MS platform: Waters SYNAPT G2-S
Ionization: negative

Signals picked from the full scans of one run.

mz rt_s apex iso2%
213.022 385 6.3e2 -
351.184 385 4.3e2 -
555.109 385 3.7e2 -
179.055 385 3.7e2 -
457.209 386 2.9e3 -
161.100 386 2.8e3 -
475.089 386 2.2e3 -
431.229 386 2.0e3 -
270.171 386 1.5e3 -
388.181 386 1.1e3 -
367.178 386 1.1e3 -
423.167 386 1.1e3 -
389.218 386 1.1e3 -
433.208 386 1.1e3 -
421.161 386 8.2e2 -
973.499 386 6.3e2 -
461.238 386 6.0e2 -
515.288 386 4.5e2 -
299.023 386 4.1e2 -
511.251 386 3.2e2 -
364.998 387 4.1e3 -
515.157 387 2.9e3 -
268.038 387 2.5e3 -
285.041 387 2.0e3 -
281.139 387 1.5e3 -
362.165 387 1.1e3 -
631.279 387 8.1e2 -
347.184 387 4.5e2 -
427.198 388 4.8e3 -
345.150 388 2.2e3 -
553.103 388 2.0e3 -
258.171 388 1.5e3 -
431.174 388 8.7e2 -
461.186 388 7.3e2 -
348.188 388 4.4e2 -
453.148 388 3.9e2 -
383.044 388 3.9e2 -
356.154 389 4.3e3 -
309.134 389 1.6e3 -
369.123 389 1.6e3 -
224.129 389 1.5e3 -
386.164 389 9.9e2 -
299.187 389 6.6e2 -
602.228 389 6.5e2 -
514.076 389 6.1e2 -
261.114 389 5.6e2 -
343.214 389 5.1e2 -
259.029 389 4.8e2 -
310.166 389 4.3e2 -
371.245 389 4.1e2 -
397.185 389 3.8e2 -
215.129 390 4.2e3 -
696.313 390 4.1e3 -
411.203 390 3.3e3 -
283.119 390 2.0e3 -
279.124 390 9.7e2 -
362.070 390 8.8e2 -
465.216 390 7.8e2 -
367.049 390 6.7e2 -
527.036 390 5.9e2 -
390.195 390 5.7e2 -
437.182 391 3.9e3 -
222.114 391 2.6e3 -
255.160 391 1.8e3 -
265.110 391 1.4e3 -
288.091 391 1.2e3 -
711.819 391 1.1e3 -
711.308 391 8.1e2 -
328.121 391 6.5e2 -
473.276 391 5.4e2 -
301.166 391 4.2e2 -
256.156 392 5.3e3 -
419.229 392 3.9e3 -
397.149 392 2.0e3 -
385.186 392 1.9e3 -
295.155 392 1.8e3 -
349.202 392 1.7e3 -
313.166 392 1.4e3 -
327.108 392 1.0e3 -
241.018 392 7.0e2 -
315.182 392 6.4e2 -
181.123 392 6.0e2 -
393.154 392 5.7e2 -
375.016 392 5.6e2 -
282.172 392 5.0e2 -
573.130 392 4.6e2 -
499.177 392 4.6e2 -
270.171 393 3.4e3 -
346.170 393 3.4e3 -
500.227 393 3.3e3 -
1001.497 393 2.6e3 -
955.497 393 2.2e3 -
299.056 393 2.1e3 -
373.186 393 8.0e2 -
307.118 393 8.0e2 -
333.149 393 7.4e2 -
391.199 393 6.6e2 -
543.042 393 4.5e2 -
458.220 393 3.4e2 -
288.128 395 2.1e3 -
